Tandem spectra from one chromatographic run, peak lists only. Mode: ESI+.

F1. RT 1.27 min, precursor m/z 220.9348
Mass,Int.
119.0492,999
178.1226,944
163.0390,593
90.9767,500
135.0440,313
91.0543,268
163.0774,100
118.0430,79
196.9424,70
176.9825,41
199.9994,33
84.9606,30
174.9877,29
198.0039,28
210.9802,23
216.0322,21

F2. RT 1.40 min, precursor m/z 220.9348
Mass,Int.
119.0491,999
178.1226,964
163.0390,750
90.9767,598
135.0439,329
91.0543,261
163.0762,179
199.9990,99
176.9826,49
84.9603,48
174.9869,41
196.9414,30
118.0426,29
133.0660,28
161.0618,25
193.1248,23
161.0970,23
217.1637,22
107.0502,21

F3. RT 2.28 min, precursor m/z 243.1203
Mass,Int.
243.1198,999
197.0119,684
215.0225,257
105.0345,155
220.9088,95
220.9938,83
179.0026,57
162.0086,46
198.0177,41
81.0703,32
200.0395,31
233.9522,30
209.9868,29
84.9605,28
130.9236,27
222.1949,27
197.1155,27
142.8984,27

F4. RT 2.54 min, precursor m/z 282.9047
Mass,Int.
197.0119,999
215.0256,336
220.0306,115
179.0036,102
84.9603,102
232.9303,83
265.1810,76
216.1011,72
134.0975,59
194.8819,57
271.2270,54
77.9557,54
79.0324,51

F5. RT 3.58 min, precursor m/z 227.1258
Mass,Int.
90.9766,999
227.1292,913
163.9402,485
84.9606,417
162.0076,328
181.9536,266
163.0049,204
170.0836,190
186.9582,93
163.9668,82
128.9518,80
177.0199,79
119.9762,76
143.9979,74
159.0103,73
123.9464,67
146.9629,65
102.9710,65
187.0049,60
176.9395,54
109.1021,52
135.9465,52
187.9881,51
118.9681,51
95.0862,50
83.0863,50
158.9655,48
116.0022,48

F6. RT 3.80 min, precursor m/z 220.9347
Mass,Int.
90.9766,999
119.0491,406
178.1225,366
163.0389,243
163.0776,123
135.0457,94
91.0550,91
199.9983,35
157.9759,23
107.0499,23
181.1230,22

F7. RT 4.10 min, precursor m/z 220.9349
Mass,Int.
90.9767,999
178.1227,363
119.0492,350
163.0390,274
91.0542,125
163.0774,87
135.0456,79
180.0672,30
199.9984,21
193.1616,21

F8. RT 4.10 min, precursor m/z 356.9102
Mass,Int.
90.9766,999
220.9344,721
288.9264,216
306.9236,48
80.9485,41
100.0791,40

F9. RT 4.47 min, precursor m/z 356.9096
Mass,Int.
90.9766,999
220.9344,793
288.9258,256
251.8698,47
82.9458,41
112.9701,39
198.8359,37
114.0137,36

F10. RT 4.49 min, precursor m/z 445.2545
Mass,Int.
188.1433,999
105.0699,404
189.1468,164
368.2075,83
133.0648,67
171.1190,41
161.1344,41
143.0866,21

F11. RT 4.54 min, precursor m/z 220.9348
Mass,Int.
90.9766,999
178.1224,346
119.0491,346
163.0411,203
163.0752,136
91.0550,116
135.0454,103
145.0658,24
133.0661,23
199.9985,21

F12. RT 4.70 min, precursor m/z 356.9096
Mass,Int.
90.9766,999
220.9342,682
288.9211,283
124.0881,48
158.1714,31
91.0985,26

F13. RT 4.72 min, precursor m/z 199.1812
Mass,Int.
128.9507,999
146.9614,573
199.1804,551
100.0756,494
158.9613,388
135.9454,375
153.9560,214
88.9684,201
125.9625,163
131.9759,153
176.9743,134
125.0037,117
107.9511,87
149.9859,56
177.9813,51
111.1175,48
115.9802,45
140.0718,43
114.9721,42
117.9606,42
134.9741,40
106.9797,38
177.9578,37
106.9929,36
155.9761,36
90.9772,35
135.9710,34
158.1564,31

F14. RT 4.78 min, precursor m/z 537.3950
Mass,Int.
537.3941,999
128.9544,59
232.2230,44
312.9944,43

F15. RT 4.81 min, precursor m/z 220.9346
Mass,Int.
90.9766,999
119.0491,282
178.1227,260
163.0414,228
163.0776,121
135.0455,109
91.0550,102
153.9813,34
154.9896,29
135.0354,27
111.9694,26
161.0619,23
96.9212,22
175.9642,22
97.8780,20

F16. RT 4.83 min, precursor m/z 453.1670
Mass,Int.
453.1671,999
413.2693,9

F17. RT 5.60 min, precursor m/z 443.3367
Mass,Int.
443.3355,999
223.0968,156
241.1065,107
239.0919,55
177.0929,35
297.1749,31
195.1028,21
149.0973,14
184.8902,14
129.9887,14
224.1025,12
137.0607,11
205.0872,11
240.0975,10
359.0351,9
225.0470,9
414.3260,8
196.0222,8
131.0871,8
133.1020,8
149.0856,8
197.0836,8
175.0763,8
90.9774,8
109.1023,7
107.9694,7
81.0701,6

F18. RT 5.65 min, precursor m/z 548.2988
Mass,Int.
119.0855,999
133.0646,132
488.3933,114
376.2661,111
292.2063,100
120.0902,80
246.1990,32
531.2833,26
263.1318,25
182.1350,20

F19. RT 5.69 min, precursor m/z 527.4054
Mass,Int.
238.1070,999
89.0607,344
184.0628,344
254.1421,337
236.1313,321
239.1143,284
190.9047,260
296.1889,224
156.0672,216
133.0867,104
268.1205,96
370.2611,72
310.2039,68
309.2303,65
285.7518,56
177.1167,49
111.8431,48

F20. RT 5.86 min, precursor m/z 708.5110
Mass,Int.
495.2654,999
439.2028,633
607.3906,558
551.3278,517
496.2685,498
663.4531,410
608.3939,380
383.1403,368
552.3311,290
440.2063,285
664.4567,280
384.1437,142
327.0775,141
497.2718,105
609.3970,88
665.4595,73
553.3345,62
441.2087,42
328.0806,39
385.1462,20

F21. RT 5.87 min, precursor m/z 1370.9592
Mass,Int.
495.2655,999
663.4534,924
439.2029,536
607.3906,536
551.3278,508
664.4565,441
496.2683,330
608.3947,254
383.1406,218
552.3319,197
440.2062,149
708.5131,82
665.4607,62
327.0768,51
384.1431,49
709.5148,46
609.3950,44
439.1474,28
495.1615,28
497.2810,26
553.3414,25

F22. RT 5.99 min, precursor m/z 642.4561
Mass,Int.
281.1378,999
235.1329,694
263.1274,538
282.1457,225
236.1393,171
89.0604,161
264.1335,136
133.0873,55
147.1189,52
447.3528,50
299.1512,49
619.6166,46
251.0948,41
217.1250,41
107.0874,36
93.0230,35

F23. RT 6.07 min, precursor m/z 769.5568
Mass,Int.
334.1642,999
352.1754,620
288.1588,426
408.2379,321
306.1692,316
260.1639,307
270.1484,244
335.1672,189
316.1538,181
242.1537,177
353.1791,164
409.2404,83
289.1653,82
243.1409,74
102.0676,70
307.1748,68
261.1508,58
447.3469,54
261.1725,48
233.1541,47
117.0923,43
215.1467,39
244.1729,39
464.3089,38
168.1089,37
190.1227,35
131.0508,34
317.1630,34

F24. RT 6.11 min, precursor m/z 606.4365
Mass,Int.
276.1590,999
258.1485,872
434.2902,563
606.4349,535
322.1648,526
217.1225,515
336.1804,400
235.1327,305
364.1750,256
189.1272,214
190.1256,171
435.2935,169
259.1519,147
277.1622,145
304.1540,118
172.1144,113
149.0982,108
218.1292,100
494.3207,95
234.1523,81
323.1731,80
216.1421,79
337.1886,76
121.1026,66
308.1507,62
276.1314,58
230.1568,41
294.1718,33

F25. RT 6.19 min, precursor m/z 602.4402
Mass,Int.
602.4392,999
490.3134,180
227.0917,127
491.3184,56
378.1881,43
269.1021,36
209.0814,23
223.0997,22
135.0820,17
153.0925,16
279.1633,15
325.1700,15
228.0986,14
179.1087,13
181.0880,13
255.0882,12
379.1993,12
177.0932,11
195.1038,7
360.1813,7
137.0969,6
434.2556,6
297.2080,6
416.2495,5
492.3325,5
241.1092,5
163.0769,5

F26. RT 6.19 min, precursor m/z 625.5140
Mass,Int.
264.1227,999
282.1327,786
192.1383,364
338.2022,285
265.1293,183
190.1238,117
190.9035,110
283.1396,104
447.3566,85
236.1305,83
163.1135,76
560.9996,66
537.7452,66
85.1019,59
121.8473,58
140.9302,56
201.1397,51
225.0788,49
107.0882,40

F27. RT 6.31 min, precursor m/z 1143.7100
Mass,Int.
219.1742,999
1143.7072,533
220.1814,154
163.1142,113
203.1459,39
1091.0872,30
712.4817,28
961.2294,27
438.4483,25
117.1439,22

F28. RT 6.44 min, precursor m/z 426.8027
Mass,Int.
90.9766,999
184.8917,104
190.9051,27
312.0610,22

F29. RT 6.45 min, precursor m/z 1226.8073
Mass,Int.
259.1689,999
260.1722,163
203.1065,154
219.1743,82
219.1016,31
217.1589,26
188.0832,23
204.1098,21

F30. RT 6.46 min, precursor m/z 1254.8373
Mass,Int.
259.1689,999
219.1015,343
260.1724,230
219.1777,205
203.1090,126
163.0413,111
323.1647,97
259.1434,40
217.1619,39
867.6181,28
220.1800,26
194.7921,23
349.1787,22

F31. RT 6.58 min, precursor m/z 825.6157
Mass,Int.
352.1756,999
334.1645,759
288.1592,286
306.1693,266
353.1788,183
242.1541,167
270.1485,166
260.1642,164
313.1808,139
335.1670,135
316.1537,125
243.1408,104
553.3906,93
289.1674,67
102.0686,60
298.1472,47
447.3542,45
261.1498,45
226.9532,44
117.0919,28
271.1561,28
244.1718,27
90.9771,26
214.1605,25
124.0817,25
554.3972,24
158.9656,24
307.1775,22

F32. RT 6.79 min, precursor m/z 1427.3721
Mass,Int.
239.0949,999
299.0607,997
91.0573,963
355.0702,639
167.0577,583
225.0432,575
359.0280,571
300.0621,350
285.0140,340
240.0997,291
301.0584,244
149.0468,229
360.0368,211
357.0759,205
429.0968,187
226.0476,185
356.0764,183
221.0876,159
344.9842,157
361.0321,148
241.0957,137
447.3557,135
227.0242,115
431.0932,84
168.0575,81
415.0412,79
287.0111,77
430.0934,75

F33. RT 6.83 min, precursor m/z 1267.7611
Mass,Int.
219.1745,999
1200.7762,483
1199.7731,458
220.1788,154
1201.7950,116
203.1446,40
575.3797,26
344.0707,24
525.2272,22

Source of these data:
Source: Zea mays with Bacillus subtilis
Mass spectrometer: Q-Exactive
Preparation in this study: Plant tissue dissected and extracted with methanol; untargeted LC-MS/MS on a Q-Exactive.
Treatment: Bacillus subtilis inoculation
Extract: methanol
Material: corn plant tissue
Dataset: Corn-Bacillus Interaction V
Keywords: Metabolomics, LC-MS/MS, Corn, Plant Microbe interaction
